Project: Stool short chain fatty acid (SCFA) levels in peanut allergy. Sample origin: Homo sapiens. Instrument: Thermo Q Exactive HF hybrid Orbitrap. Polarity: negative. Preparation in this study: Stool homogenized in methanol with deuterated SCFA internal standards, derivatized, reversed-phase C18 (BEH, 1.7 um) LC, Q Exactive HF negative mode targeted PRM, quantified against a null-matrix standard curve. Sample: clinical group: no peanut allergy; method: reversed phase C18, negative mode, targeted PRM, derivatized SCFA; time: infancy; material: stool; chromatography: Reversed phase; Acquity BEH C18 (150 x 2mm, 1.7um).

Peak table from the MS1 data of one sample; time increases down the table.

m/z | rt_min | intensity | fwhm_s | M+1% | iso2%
387.095 | 7.23 | 9.7e3 | 3 | - | -
301.935 | 7.23 | 4.6e3 | 20 | - | -
196.894 | 7.23 | 3.7e3 | 4 | - | -
235.863 | 7.24 | 7.2e3 | 3 | - | -
174.915 | 7.24 | 6.2e3 | 2 | - | -
259.014 | 7.24 | 4.7e3 | 16 | - | -
235.991 | 7.25 | 9.0e3 | 7 | - | -
174.996 | 7.25 | 7.2e3 | 9 | - | -
249.030 | 7.25 | 5.9e3 | 9 | - | -
258.039 | 7.25 | 5.7e3 | 60 | - | -
169.086 | 7.25 | 3.7e3 | 2 | - | -
154.990 | 7.25 | 9.6e3 | 66 | - | -
343.122 | 7.25 | 7.3e3 | 30 | - | -
320.904 | 7.25 | 6.3e3 | 24 | - | -
191.931 | 7.25 | 5.9e3 | 22 | - | -
197.081 | 7.25 | 4.5e3 | 16 | - | -
156.987 | 7.25 | 4.4e3 | 7 | - | -
227.038 | 7.25 | 3.9e3 | 3 | - | -
160.841 | 7.25 | 3.7e3 | 2 | - | -
185.081 | 7.25 | 8.6e3 | 38 | - | -
157.872 | 7.25 | 6.3e3 | 9 | - | -
225.915 | 7.25 | 5.4e3 | 63 | - | -
242.875 | 7.25 | 4.3e3 | 6 | - | -
267.887 | 7.25 | 3.9e3 | 16 | - | -
222.911 | 7.26 | 8.9e3 | 66 | - | -
395.909 | 7.26 | 5.0e3 | 60 | - | -
289.890 | 7.26 | 4.4e3 | 15 | - | -
462.879 | 7.26 | 4.4e3 | 56 | - | -
154.973 | 7.26 | 2.2e4 | 60 | - | -
415.088 | 7.26 | 9.9e3 | 2 | - | -
327.128 | 7.26 | 3.9e3 | 7 | - | -
363.876 | 7.27 | 4.6e3 | 10 | - | -
171.831 | 7.28 | 3.7e3 | 2 | - | -
354.897 | 7.28 | 3.7e3 | 4 | - | -
181.016 | 7.29 | 5.0e3 | 2 | - | -
235.990 | 7.29 | 8.4e3 | 3 | - | -
377.844 | 7.29 | 4.4e3 | 4 | - | -
151.039 | 7.30 | 2.3e4 | 3 | - | -
271.925 | 7.30 | 4.4e3 | 3 | - | -
340.886 | 7.31 | 4.4e3 | 14 | - | -
182.064 | 7.31 | 1.0e4 | 3 | - | -
296.058 | 7.32 | 6.4e3 | 3 | - | -
234.052 | 7.32 | 1.2e4 | 4 | - | -
214.145 | 7.32 | 5.6e3 | 12 | - | -
252.099 | 7.32 | 4.3e3 | 2 | - | -
390.902 | 7.32 | 3.7e3 | 10 | - | -
329.143 | 7.33 | 1.8e4 | 14 | - | -
380.071 | 7.33 | 1.4e4 | 4 | - | -
443.094 | 7.33 | 7.1e3 | 2 | - | -
156.987 | 7.33 | 3.8e3 | 2 | - | -
235.990 | 7.34 | 8.1e3 | 3 | - | -
293.039 | 7.34 | 7.7e3 | 3 | - | -
174.996 | 7.34 | 6.5e3 | 3 | - | -
249.030 | 7.34 | 5.5e3 | 3 | - | -
181.016 | 7.34 | 5.1e3 | 4 | - | -
179.046 | 7.34 | 1.5e4 | 3 | - | -
196.946 | 7.34 | 1.5e4 | 6 | - | -
293.885 | 7.34 | 1.2e4 | 68 | - | -
294.110 | 7.34 | 8.1e3 | 3 | - | -
264.910 | 7.35 | 3.8e3 | 13 | - | -
374.037 | 7.36 | 4.3e3 | 2 | - | -
488.202 | 7.36 | 5.8e3 | 3 | - | -
296.021 | 7.36 | 4.0e3 | 1 | - | -
325.095 | 7.37 | 4.8e3 | 3 | - | -
300.919 | 7.37 | 4.0e3 | 18 | - | -
456.191 | 7.37 | 1.1e4 | 3 | - | -
191.931 | 7.37 | 5.3e3 | 8 | - | -
458.188 | 7.37 | 4.0e3 | 2 | - | -
483.210 | 7.38 | 9.5e3 | 3 | - | -
466.220 | 7.38 | 7.0e3 | 3 | - | -
229.144 | 7.38 | 5.0e3 | 39 | - | -
399.920 | 7.38 | 9.9e3 | 66 | - | -
390.875 | 7.38 | 3.8e3 | 1 | - | -
235.990 | 7.39 | 9.1e3 | 4 | - | -
334.068 | 7.39 | 7.7e3 | 2 | - | -
157.871 | 7.39 | 7.6e3 | 2 | - | -
174.996 | 7.39 | 6.9e3 | 4 | - | -
362.173 | 7.39 | 5.4e3 | 3 | - | -
181.016 | 7.39 | 5.2e3 | 4 | - | -
377.867 | 7.39 | 3.7e3 | 15 | - | -
443.094 | 7.40 | 6.5e3 | 3 | - | -
198.966 | 7.40 | 5.0e3 | 27 | - | -
166.943 | 7.40 | 4.1e3 | 26 | - | -
235.863 | 7.41 | 6.1e3 | 2 | - | -
180.930 | 7.41 | 5.2e3 | 2 | - | -
386.863 | 7.41 | 3.7e3 | 2 | - | -
249.030 | 7.41 | 5.3e3 | 4 | - | -
218.970 | 7.42 | 4.7e3 | 17 | - | -
209.833 | 7.42 | 4.2e3 | 24 | - | -
339.200 | 7.42 | 3.9e3 | 2 | - | -
282.110 | 7.43 | 2.2e4 | 3 | - | -
223.902 | 7.43 | 6.6e3 | 63 | - | -
340.022 | 7.43 | 1.6e4 | 3 | - | -
408.010 | 7.43 | 7.8e3 | 3 | - | -
191.931 | 7.43 | 5.9e3 | 3 | - | -
276.922 | 7.43 | 3.8e3 | 7 | - | -
299.096 | 7.43 | 8.5e3 | 25 | - | -
301.935 | 7.43 | 4.6e3 | 37 | - | -
248.891 | 7.44 | 6.1e3 | 12 | - | -
194.988 | 7.44 | 3.9e3 | 9 | - | -
205.012 | 7.44 | 3.8e3 | 3 | - | -
155.045 | 7.44 | 3.7e3 | 12 | - | -
293.126 | 7.44 | 6.5e3 | 3 | - | -
174.996 | 7.45 | 7.2e3 | 3 | - | -
407.119 | 7.45 | 6.2e3 | 3 | - | -
235.990 | 7.46 | 8.5e3 | 3 | - | -
249.030 | 7.46 | 5.9e3 | 3 | - | -
181.016 | 7.46 | 5.4e3 | 3 | - | -
453.286 | 7.46 | 4.7e3 | 2 | - | -
445.191 | 7.46 | 6.4e3 | 2 | - | -
320.886 | 7.46 | 4.4e3 | 15 | - | -
325.901 | 7.47 | 1.1e4 | 66 | - | -
224.067 | 7.47 | 5.9e3 | 3 | - | -
295.882 | 7.47 | 4.9e3 | 42 | - | -
338.061 | 7.47 | 9.5e3 | 3 | - | -
259.119 | 7.48 | 5.2e3 | 26 | - | -
300.068 | 7.48 | 4.9e3 | 35 | - | -
363.876 | 7.48 | 4.2e3 | 2 | - | -
245.140 | 7.48 | 3.8e3 | 8 | - | -
178.025 | 7.49 | 1.6e4 | 3 | - | -
310.105 | 7.49 | 1.0e4 | 6 | - | -
318.875 | 7.49 | 5.2e3 | 61 | - | -
324.045 | 7.49 | 4.6e3 | 2 | - | -
284.925 | 7.49 | 4.5e3 | 43 | - | -
325.907 | 7.49 | 4.2e3 | 30 | - | -
178.921 | 7.49 | 4.1e3 | 2 | - | -
244.888 | 7.49 | 3.8e3 | 9 | - | -
205.839 | 7.49 | 1.1e4 | 63 | - | -
339.909 | 7.49 | 7.0e3 | 56 | - | -
444.892 | 7.49 | 3.9e3 | 5 | - | -
321.192 | 7.50 | 2.3e4 | 17 | 19 | -
157.872 | 7.50 | 6.9e3 | 7 | - | -
172.982 | 7.50 | 4.9e3 | 2 | - | -
379.922 | 7.50 | 3.7e3 | 4 | - | -
344.078 | 7.50 | 6.7e3 | 3 | - | -
257.819 | 7.50 | 4.0e3 | 20 | - | -
156.915 | 7.50 | 3.9e3 | 34 | - | -
235.990 | 7.50 | 8.9e3 | 5 | - | -
179.034 | 7.50 | 7.5e3 | 36 | - | -
174.996 | 7.50 | 6.7e3 | 7 | - | -
249.030 | 7.50 | 6.2e3 | 5 | - | -
181.016 | 7.50 | 5.4e3 | 5 | - | -
351.131 | 7.50 | 4.6e3 | 2 | - | -
184.895 | 7.50 | 4.0e3 | 3 | - | -
268.907 | 7.50 | 3.8e3 | 11 | - | -
412.065 | 7.51 | 5.2e3 | 2 | - | -
298.072 | 7.51 | 4.8e3 | 2 | - | -
356.888 | 7.51 | 4.0e3 | 28 | - | -
157.871 | 7.53 | 6.8e3 | 3 | - | -
158.892 | 7.53 | 4.6e3 | 16 | - | -
489.871 | 7.53 | 4.3e3 | 44 | - | -
186.001 | 7.53 | 5.9e3 | 56 | - | -
288.089 | 7.53 | 5.4e3 | 2 | - | -
191.931 | 7.53 | 4.4e3 | 12 | - | -
222.906 | 7.53 | 4.3e3 | 8 | - | -
196.946 | 7.54 | 1.5e4 | 20 | - | -
287.081 | 7.54 | 6.7e3 | 3 | - | -
180.923 | 7.55 | 8.4e3 | 50 | - | -
422.059 | 7.55 | 7.9e3 | 3 | - | -
390.902 | 7.55 | 5.1e3 | 7 | - | -
382.974 | 7.55 | 1.1e4 | 4 | - | -
384.972 | 7.55 | 8.5e3 | 3 | - | -
477.012 | 7.55 | 8.1e3 | 3 | - | -
273.924 | 7.55 | 6.0e3 | 43 | - | -
322.893 | 7.55 | 4.1e3 | 22 | - | -
300.919 | 7.55 | 3.8e3 | 6 | - | -
332.089 | 7.56 | 1.4e4 | 3 | - | -
267.848 | 7.56 | 6.1e3 | 18 | - | -
157.871 | 7.56 | 5.7e3 | 3 | - | -
383.982 | 7.56 | 5.1e3 | 2 | - | -
216.937 | 7.56 | 7.9e3 | 64 | - | -
237.908 | 7.56 | 3.8e3 | 4 | - | -
288.090 | 7.57 | 5.7e3 | 2 | - | -
344.017 | 7.57 | 4.9e3 | 2 | - | -
340.886 | 7.57 | 4.1e3 | 33 | - | -
155.931 | 7.57 | 3.7e3 | 11 | - | -
259.014 | 7.57 | 4.1e3 | 4 | - | -
298.944 | 7.57 | 3.9e3 | 4 | - | -
203.148 | 7.58 | 5.3e3 | 4 | - | -
157.086 | 7.58 | 4.2e3 | 20 | - | -
389.180 | 7.58 | 3.7e3 | 13 | - | -
364.878 | 7.58 | 4.4e3 | 20 | - | -
208.036 | 7.59 | 5.9e3 | 2 | - | -
342.948 | 7.59 | 3.7e3 | 2 | - | -
160.841 | 7.59 | 3.8e3 | 4 | - | -
157.872 | 7.60 | 7.1e3 | 2 | - | -
235.990 | 7.62 | 8.1e3 | 3 | - | -
174.996 | 7.62 | 6.6e3 | 3 | - | -
224.913 | 7.62 | 4.2e3 | 6 | - | -
215.868 | 7.62 | 1.5e4 | 63 | - | -
257.819 | 7.62 | 4.4e3 | 29 | - | -
255.822 | 7.62 | 4.2e3 | 41 | - | -
157.871 | 7.63 | 5.7e3 | 4 | - | -
439.101 | 7.63 | 5.5e3 | 2 | - | -
164.895 | 7.63 | 4.8e3 | 59 | - | -
243.124 | 7.63 | 4.0e3 | 16 | - | -
196.894 | 7.63 | 3.9e3 | 16 | - | -
169.833 | 7.63 | 8.9e3 | 34 | - | -
191.931 | 7.64 | 3.9e3 | 4 | - | -
354.896 | 7.64 | 3.8e3 | 5 | - | -
296.982 | 7.64 | 8.9e3 | 26 | - | -
172.936 | 7.64 | 4.4e3 | 30 | - | -
207.878 | 7.64 | 4.2e3 | 30 | - | -
240.045 | 7.65 | 1.4e4 | 3 | - | -
217.865 | 7.65 | 9.8e3 | 63 | - | -
301.145 | 7.65 | 6.7e3 | 2 | - | -
347.150 | 7.65 | 4.6e3 | 2 | - | -
324.943 | 7.65 | 3.9e3 | 3 | - | -
339.912 | 7.65 | 3.8e3 | 3 | - | -
208.973 | 7.65 | 3.8e3 | 6 | - | -
159.886 | 7.65 | 3.7e3 | 2 | - | -
354.038 | 7.66 | 4.9e3 | 3 | - | -
241.914 | 7.66 | 4.5e3 | 62 | - | -
209.833 | 7.66 | 4.0e3 | 5 | - | -
235.990 | 7.66 | 8.8e3 | 8 | - | -
319.888 | 7.66 | 3.9e3 | 7 | - | -
189.888 | 7.66 | 3.7e3 | 3 | - | -
174.996 | 7.67 | 7.2e3 | 8 | - | -
249.030 | 7.67 | 5.9e3 | 3 | - | -
342.825 | 7.67 | 3.7e3 | 2 | - | -
363.876 | 7.67 | 4.1e3 | 11 | - | -
157.871 | 7.68 | 5.1e3 | 3 | - | -
369.861 | 7.68 | 4.5e3 | 36 | - | -
289.890 | 7.68 | 4.3e3 | 8 | - | -
379.922 | 7.68 | 3.8e3 | 12 | - | -
291.865 | 7.68 | 4.4e3 | 13 | - | -
314.851 | 7.69 | 5.0e3 | 40 | - | -
433.837 | 7.69 | 3.8e3 | 5 | - | -
267.046 | 7.70 | 3.9e3 | 8 | - | -
273.135 | 7.70 | 3.8e3 | 15 | - | -
377.867 | 7.70 | 3.7e3 | 7 | - | -
364.878 | 7.71 | 4.2e3 | 20 | - | -
342.948 | 7.71 | 3.7e3 | 2 | - | -
343.894 | 7.72 | 4.4e3 | 8 | - | -
164.035 | 7.72 | 4.4e3 | 30 | - | -
332.932 | 7.72 | 3.8e3 | 4 | - | -
157.871 | 7.72 | 6.1e3 | 4 | - | -
297.135 | 7.73 | 5.1e3 | 4 | - | -
268.907 | 7.73 | 4.3e3 | 5 | - | -
297.080 | 7.73 | 4.3e3 | 12 | - | -
182.988 | 7.74 | 1.5e4 | 51 | - | -
191.931 | 7.74 | 4.5e3 | 5 | - | -
157.872 | 7.74 | 7.5e3 | 6 | - | -
190.947 | 7.74 | 4.1e3 | 13 | - | -
194.988 | 7.74 | 3.7e3 | 14 | - | -
228.994 | 7.75 | 1.2e4 | 59 | - | -
310.105 | 7.75 | 7.0e3 | 3 | - | -
249.030 | 7.75 | 6.0e3 | 5 | - | -
198.966 | 7.75 | 4.7e3 | 28 | - | -
287.045 | 7.76 | 4.8e3 | 3 | - | -
342.948 | 7.76 | 3.7e3 | 5 | - | -
292.094 | 7.76 | 8.5e3 | 3 | - | -
242.875 | 7.76 | 4.3e3 | 2 | - | -
266.079 | 7.76 | 6.3e3 | 3 | - | -
417.926 | 7.76 | 4.1e3 | 17 | - | -
298.944 | 7.76 | 3.7e3 | 4 | - | -
334.066 | 7.77 | 2.0e4 | 4 | - | -
248.891 | 7.78 | 5.8e3 | 7 | - | -
189.113 | 7.78 | 4.2e3 | 18 | - | -
222.906 | 7.78 | 3.7e3 | 3 | - | -
196.946 | 7.78 | 1.3e4 | 6 | - | -
183.913 | 7.78 | 5.1e3 | 47 | - | -
213.113 | 7.78 | 4.3e3 | 17 | - | -
393.850 | 7.79 | 4.3e3 | 3 | - | -
193.050 | 7.79 | 9.7e3 | 3 | - | -
234.934 | 7.79 | 4.7e3 | 22 | - | -
204.937 | 7.79 | 4.3e3 | 15 | - | -
191.930 | 7.79 | 3.9e3 | 8 | - | -
257.140 | 7.80 | 6.0e3 | 22 | - | -
235.990 | 7.80 | 8.4e3 | 3 | - | -
174.997 | 7.80 | 6.9e3 | 3 | - | -
181.016 | 7.80 | 5.3e3 | 3 | - | -
249.030 | 7.80 | 5.1e3 | 3 | - | -
185.968 | 7.80 | 4.9e3 | 4 | - | -
333.914 | 7.80 | 4.6e3 | 3 | - | -
433.837 | 7.81 | 4.2e3 | 12 | - | -
388.152 | 7.81 | 5.7e3 | 3 | - | -
430.929 | 7.81 | 4.7e3 | 38 | - | -
329.143 | 7.81 | 3.8e3 | 7 | - | -
215.092 | 7.81 | 3.7e3 | 12 | - | -
272.068 | 7.82 | 1.3e4 | 3 | - | -
364.142 | 7.82 | 7.4e3 | 2 | - | -
386.061 | 7.82 | 4.6e3 | 2 | - | -
316.875 | 7.82 | 3.7e3 | 9 | - | -
286.970 | 7.82 | 3.9e3 | 22 | - | -
318.952 | 7.83 | 3.7e3 | 5 | - | -
259.014 | 7.83 | 4.1e3 | 9 | - | -
329.107 | 7.84 | 4.1e3 | 8 | - | -
190.947 | 7.84 | 3.8e3 | 8 | - | -
158.892 | 7.84 | 3.8e3 | 15 | - | -
320.087 | 7.84 | 4.0e3 | 2 | - | -
289.093 | 7.84 | 4.0e3 | 5 | - | -
429.196 | 7.84 | 3.8e3 | 1 | - | -
273.135 | 7.84 | 3.7e3 | 5 | - | -
366.092 | 7.85 | 2.0e4 | 4 | - | -
423.114 | 7.85 | 1.4e4 | 3 | - | -
181.016 | 7.85 | 5.2e3 | 6 | - | -
207.984 | 7.85 | 4.2e3 | 29 | - | -
237.908 | 7.85 | 3.8e3 | 9 | - | -
444.892 | 7.85 | 4.6e3 | 27 | - | -
309.121 | 7.85 | 4.3e3 | 3 | - | -
242.875 | 7.85 | 3.8e3 | 3 | - | -
442.894 | 7.86 | 1.2e4 | 66 | - | -
393.850 | 7.86 | 3.8e3 | 7 | - | -
390.902 | 7.87 | 4.1e3 | 25 | - | -
196.946 | 7.87 | 1.1e4 | 2 | - | -
163.897 | 7.87 | 7.7e3 | 52 | - | -
157.872 | 7.87 | 7.0e3 | 3 | - | -
174.916 | 7.87 | 4.7e3 | 2 | - | -
357.138 | 7.88 | 9.5e3 | 15 | - | -
180.930 | 7.88 | 4.7e3 | 2 | - | -
327.128 | 7.88 | 1.1e4 | 10 | - | -
235.990 | 7.88 | 9.1e3 | 5 | - | -
174.996 | 7.88 | 7.1e3 | 6 | - | -
249.030 | 7.88 | 5.7e3 | 6 | - | -
369.861 | 7.88 | 4.2e3 | 9 | - | -
210.950 | 7.88 | 4.0e3 | 3 | - | -
327.181 | 7.88 | 3.9e3 | 6 | - | -
182.899 | 7.89 | 9.7e3 | 66 | - | -
308.145 | 7.89 | 5.1e3 | 2 | - | -
171.831 | 7.89 | 4.2e3 | 14 | - | -
224.913 | 7.89 | 3.8e3 | 4 | - | -
280.899 | 7.89 | 8.2e3 | 37 | - | -
394.087 | 7.89 | 6.0e3 | 3 | - | -
209.833 | 7.89 | 4.2e3 | 19 | - | -
243.124 | 7.89 | 3.7e3 | 10 | - | -
223.095 | 7.90 | 8.8e3 | 10 | - | -
160.935 | 7.90 | 4.1e3 | 29 | - | -
280.094 | 7.90 | 1.8e4 | 3 | - | -
387.056 | 7.90 | 1.2e4 | 2 | - | -
364.096 | 7.90 | 8.7e3 | 3 | - | -
250.103 | 7.90 | 6.1e3 | 3 | - | -
296.108 | 7.90 | 5.8e3 | 3 | - | -
191.931 | 7.90 | 4.6e3 | 7 | - | -
273.063 | 7.91 | 2.1e4 | 3 | - | -
196.946 | 7.91 | 1.4e4 | 5 | - | -
305.126 | 7.91 | 4.5e3 | 2 | - | -
339.200 | 7.91 | 5.5e3 | 27 | - | -
339.912 | 7.92 | 4.0e3 | 3 | - | -
361.077 | 7.92 | 7.1e3 | 3 | - | -
293.090 | 7.92 | 4.6e3 | 3 | - | -
170.833 | 7.92 | 4.1e3 | 5 | - | -
226.901 | 7.92 | 3.7e3 | 2 | - | -
357.175 | 7.93 | 6.6e3 | 6 | - | -
247.084 | 7.93 | 7.3e3 | 3 | - | -
202.116 | 7.93 | 6.5e3 | 12 | - | -
321.067 | 7.94 | 4.6e3 | 2 | - | -
208.961 | 7.95 | 3.7e3 | 13 | - | -
235.990 | 7.95 | 9.1e3 | 5 | - | -
174.996 | 7.95 | 7.0e3 | 10 | - | -
341.143 | 7.95 | 6.3e3 | 18 | - | -
184.024 | 7.95 | 6.2e3 | 2 | - | -
249.030 | 7.95 | 5.3e3 | 4 | - | -
223.092 | 7.95 | 1.0e4 | 4 | - | -
325.907 | 7.96 | 4.6e3 | 7 | - | -
161.893 | 7.96 | 3.8e3 | 10 | - | -
277.047 | 7.96 | 1.8e4 | 3 | - | -
173.996 | 7.96 | 8.5e3 | 3 | - | -
436.061 | 7.96 | 6.2e3 | 3 | - | -
175.993 | 7.96 | 4.5e3 | 3 | - | -
167.836 | 7.97 | 1.1e4 | 60 | - | -
356.027 | 7.97 | 7.7e3 | 4 | - | -
242.034 | 7.97 | 7.4e3 | 4 | - | -
206.007 | 7.97 | 7.2e3 | 3 | - | -
376.904 | 7.97 | 6.9e3 | 49 | - | -
314.874 | 7.97 | 4.5e3 | 55 | - | -
311.834 | 7.97 | 3.8e3 | 8 | - | -
368.074 | 7.97 | 6.5e3 | 3 | - | -
168.030 | 7.97 | 5.2e3 | 25 | - | -
380.108 | 7.98 | 2.0e4 | 4 | - | -
322.069 | 7.98 | 8.0e3 | 3 | - | -
229.144 | 7.98 | 5.5e3 | 14 | - | -
352.873 | 7.98 | 5.2e3 | 35 | - | -
261.893 | 7.98 | 4.9e3 | 53 | - | -
316.963 | 7.98 | 4.8e3 | 2 | - | -
167.071 | 7.98 | 4.1e3 | 3 | - | -
391.897 | 7.99 | 4.0e3 | 15 | - | -
334.066 | 7.99 | 1.2e4 | 3 | - | -
309.857 | 7.99 | 7.1e3 | 54 | - | -
249.030 | 7.99 | 5.1e3 | 4 | - | -
291.875 | 7.99 | 3.8e3 | 4 | - | -
257.909 | 8.00 | 1.4e4 | 62 | - | -
213.911 | 8.00 | 6.4e3 | 43 | - | -
267.887 | 8.00 | 4.2e3 | 41 | - | -
379.922 | 8.00 | 3.7e3 | 2 | - | -
387.115 | 8.00 | 5.2e3 | 46 | - | -
343.894 | 8.00 | 4.1e3 | 4 | - | -
226.900 | 8.00 | 3.8e3 | 3 | - | -
377.844 | 8.01 | 4.5e3 | 37 | - | -
369.861 | 8.01 | 4.0e3 | 3 | - | -
320.891 | 8.01 | 9.4e3 | 57 | - | -
189.921 | 8.01 | 8.1e3 | 50 | - | -
157.871 | 8.01 | 6.6e3 | 2 | - | -
254.906 | 8.01 | 4.9e3 | 2 | - | -
345.864 | 8.02 | 4.3e3 | 46 | - | -
267.047 | 8.02 | 4.0e3 | 10 | - | -
323.079 | 8.02 | 1.2e4 | 3 | - | -
324.882 | 8.02 | 4.8e3 | 2 | - | -
365.141 | 8.03 | 4.4e3 | 8 | - | -
343.159 | 8.04 | 1.8e4 | 16 | - | -
